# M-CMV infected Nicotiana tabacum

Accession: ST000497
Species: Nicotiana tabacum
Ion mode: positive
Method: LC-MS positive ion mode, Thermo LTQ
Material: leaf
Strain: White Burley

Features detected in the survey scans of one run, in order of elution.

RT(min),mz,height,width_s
1.17,423.0,9.4e4,1
1.22,93.0,5.7e5,4
1.24,323.6,1.6e5,4
1.27,515.4,3.6e5,2
1.27,210.0,2.4e5,4
1.28,222.1,3.6e5,3
1.28,159.1,9.8e4,20
1.29,202.2,3.8e5,2
1.31,179.1,1.0e6,2
1.31,124.0,3.6e5,2
1.31,357.3,3.1e5,1
1.31,256.2,1.5e5,2
1.31,206.1,8.9e4,2
1.32,332.3,7.8e5,2
1.32,339.0,1.0e5,2
1.32,161.1,8.8e6,2
1.32,320.7,1.3e5,2
1.32,234.0,1.1e5,2
1.32,321.2,8.3e4,3
1.33,147.0,4.4e5,3
1.33,130.0,3.9e5,3
1.33,259.0,1.5e5,2
1.34,341.0,8.2e4,2
1.34,290.1,7.9e4,2
1.35,91.0,7.9e4,17
1.36,186.1,5.3e6,2
1.36,371.1,5.4e5,2
1.36,370.4,1.2e5,2
1.37,138.0,3.5e6,2
1.37,367.0,2.0e5,2
1.37,323.0,1.4e5,2
1.38,182.1,1.1e6,2
1.38,430.0,2.5e5,1
1.38,488.8,4.5e5,1
1.39,245.0,8.5e5,2
1.40,599.5,2.2e5,2
1.40,198.1,7.5e4,17
1.41,256.0,2.3e5,2
1.43,136.1,1.1e5,2
1.43,600.5,8.5e4,2
